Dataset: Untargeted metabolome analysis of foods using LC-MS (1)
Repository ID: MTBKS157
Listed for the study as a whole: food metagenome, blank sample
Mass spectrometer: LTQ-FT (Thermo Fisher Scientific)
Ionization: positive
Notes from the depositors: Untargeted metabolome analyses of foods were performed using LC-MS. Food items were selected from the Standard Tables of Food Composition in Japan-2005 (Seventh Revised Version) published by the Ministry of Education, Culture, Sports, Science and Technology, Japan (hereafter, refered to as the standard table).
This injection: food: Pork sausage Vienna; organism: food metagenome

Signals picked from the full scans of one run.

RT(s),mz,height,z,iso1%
6136,561.631,1.5e4,-,-
6137,614.739,5.5e4,-,-
6137,612.643,4.5e4,-,-
6137,677.021,4.4e4,-,-
6137,562.070,4.4e4,-,-
6137,673.217,4.3e4,-,-
6137,936.824,4.0e4,-,-
6137,481.132,3.3e4,-,-
6137,563.833,3.1e4,-,-
6137,610.562,3.0e4,-,-
6137,613.689,2.9e4,-,-
6137,518.461,2.7e4,-,-
6137,295.263,2.7e4,-,-
6137,1238.972,2.4e4,1,67
6137,483.721,2.4e4,-,-
6137,690.531,2.4e4,-,-
6137,519.139,2.3e4,-,-
6137,891.800,2.2e4,-,-
6137,450.504,2.0e4,-,-
6137,518.087,1.9e4,-,-
6137,481.776,1.9e4,-,-
6137,671.958,1.9e4,-,-
6137,607.548,1.9e4,-,-
6137,552.431,1.8e4,-,-
6137,613.810,1.7e4,-,-
6137,1109.964,1.6e4,-,-
6137,903.807,1.6e4,1,51
6137,840.137,1.6e4,-,-
6137,789.176,1.4e4,-,-
6139,1252.155,5.7e4,1,53
6139,967.418,5.4e4,-,-
6139,562.950,5.4e4,-,-
6139,750.201,5.3e4,-,-
6139,519.210,5.0e4,1,31
6139,517.714,4.9e4,-,-
6139,675.748,4.4e4,-,-
6139,1124.107,4.4e4,-,-
6139,747.083,4.3e4,-,-
6139,516.970,4.2e4,-,-
6139,561.193,4.1e4,-,-
6139,560.318,3.9e4,-,-
6139,1127.633,3.6e4,-,-
6139,705.599,2.6e4,1,61
6139,518.835,2.5e4,-,-
6139,559.446,2.3e4,-,-
6139,1343.869,2.1e4,-,-
6139,483.071,2.0e4,-,-
6139,482.100,2.0e4,-,-
6139,479.847,1.9e4,-,-
6139,609.527,1.9e4,-,-
6139,538.483,1.8e4,-,-
6139,953.861,1.7e4,-,-
6139,745.534,1.7e4,-,-
6139,1129.405,1.6e4,-,-
6139,519.961,1.5e4,-,-
6139,957.115,1.5e4,-,-
6140,964.822,6.5e4,1,50
6140,267.268,6.0e4,1,16
6140,843.093,5.9e4,-,-
6140,962.239,5.8e4,-,-
6140,448.285,4.7e4,1,41
6140,959.670,4.2e4,-,-
6140,1219.107,3.8e4,1,46
6140,512.467,3.6e4,-,-
6140,705.605,3.1e4,1,51
6140,1186.079,3.0e4,1,61
6140,1125.868,3.0e4,-,-
6140,915.767,2.8e4,1,66
6140,839.156,2.7e4,-,-
6140,845.075,2.5e4,-,-
6140,1185.076,2.5e4,-,-
6140,922.845,2.4e4,1,74
6140,751.770,2.2e4,-,-
6140,564.719,1.9e4,-,-
6140,624.539,1.9e4,-,-
6140,640.560,1.9e4,-,-
6140,283.263,1.7e4,-,-
6140,771.635,1.5e4,1,67
6142,901.788,5.3e4,1,71
6142,435.395,2.9e4,-,-
6142,846.069,2.7e4,-,-
6142,651.520,2.4e4,-,-
6142,961.827,2.0e4,-,-
6142,559.472,1.8e4,-,-
6142,925.819,1.5e4,1,80
6144,593.533,8.8e4,1,36
6144,872.791,4.8e4,1,64
6144,915.839,4.5e4,1,67
6144,905.820,3.9e4,1,68
6144,290.248,3.9e4,1,27
6144,422.269,3.7e4,1,31
6144,847.066,3.2e4,-,-
6144,859.778,2.6e4,1,57
6144,401.283,2.4e4,-,-
6144,297.242,2.1e4,-,-
6144,281.248,2.1e4,-,-
6146,595.548,5.3e4,1,45
6146,1218.104,3.8e4,-,-
6146,647.573,2.1e4,1,43
6146,615.792,1.9e4,-,-
6146,513.471,1.5e4,-,-
6146,670.509,1.5e4,-,-
6147,748.639,3.7e4,-,-
6147,966.118,2.3e4,-,-
6147,1348.911,2.0e4,-,-
6147,1353.993,1.8e4,-,-
6147,960.953,1.6e4,-,-
6149,613.819,1.8e4,-,-
6149,690.546,1.5e4,-,-
6150,1276.145,3.9e4,1,114
6150,266.246,3.1e4,-,-
6150,624.200,2.9e4,1,53
6150,297.242,1.6e4,-,-
6152,286.144,2.0e4,-,-
6152,357.300,1.7e4,-,-
6152,491.327,1.5e4,-,-
6154,542.348,2.0e4,-,-
6154,1286.169,1.9e4,1,89
6154,803.612,1.7e4,1,67
6154,668.611,1.5e4,-,-
6155,531.488,1.7e4,1,41
6160,649.494,1.7e4,1,41
6162,610.184,4.3e4,1,44
6162,497.312,3.4e4,1,35
6162,563.265,2.7e4,1,40
6162,1088.538,2.4e4,1,75
6162,1071.512,2.3e4,1,61
6163,306.279,5.9e4,1,24
6163,638.591,4.0e4,1,37
6163,1093.493,3.9e4,1,69
6165,414.304,2.0e4,1,19
6167,374.306,1.6e4,-,-
6170,625.559,4.4e4,1,44
6170,448.285,3.3e4,1,29
6172,937.844,5.8e4,1,72
6174,424.285,4.5e4,1,21
6174,443.327,2.1e4,1,27
6174,724.570,1.6e4,1,37
6176,525.344,3.2e4,1,34
6176,823.562,2.2e4,1,62
6177,584.358,5.6e4,1,38
6177,905.818,4.0e4,1,62
6177,598.374,1.5e4,1,40
6179,281.247,8.6e4,1,21
6179,638.500,2.4e4,1,41
6179,542.348,2.2e4,1,36
6181,328.263,3.6e4,1,28
6181,643.455,2.2e4,1,34
6183,491.327,2.2e4,1,30
6185,611.183,1.7e4,1,18
6189,644.591,2.6e4,-,-
6190,398.269,4.8e4,1,29
6190,624.200,3.5e4,-,-
6190,1250.150,2.6e4,1,82
6190,913.824,2.5e4,1,74
6192,937.863,7.4e4,1,72
6192,653.572,5.1e4,1,42
6192,625.266,4.8e4,1,38
6192,667.607,3.6e4,-,-
6192,306.279,2.9e4,1,20
6198,1093.494,1.8e4,1,78
6200,963.861,7.1e4,1,78
6200,651.575,5.8e4,1,42
6200,655.375,3.6e4,1,41
6203,609.271,7.3e4,1,33
6203,448.285,3.9e4,1,23
6203,286.144,1.6e4,-,-
6203,524.337,1.6e4,1,33
6205,292.263,1.7e4,1,23
6210,443.363,1.6e4,1,26
6215,332.295,3.2e4,1,28
6219,729.557,1.7e4,1,43
6221,509.349,1.6e4,1,31
6221,683.406,1.5e4,1,38
6223,429.311,8.0e4,1,33
6223,499.353,6.7e4,1,33
6223,443.327,5.1e4,1,23
6223,485.338,3.7e4,1,40
6223,826.573,3.5e4,1,54
6223,795.499,1.5e4,1,41
6223,817.513,1.5e4,1,61
6224,398.262,2.1e4,-,-
6224,456.322,1.5e4,1,30
6231,667.608,2.5e4,-,-
6233,584.358,2.9e4,1,32
6239,937.863,5.4e4,1,74
6239,1250.150,1.5e4,1,103
6240,939.840,3.3e4,1,72
6242,342.279,3.3e4,1,21
6242,430.332,1.8e4,1,32
6242,542.348,1.6e4,1,38
6263,268.263,5.3e4,1,17
6265,628.500,1.8e4,1,36
6274,555.489,2.3e4,1,52
6274,584.473,2.2e4,1,30
6278,540.447,2.1e4,1,28
6280,554.463,2.0e4,1,31
6282,450.300,2.3e4,1,30
6283,256.264,2.1e4,1,15
6285,666.604,8.7e4,1,37
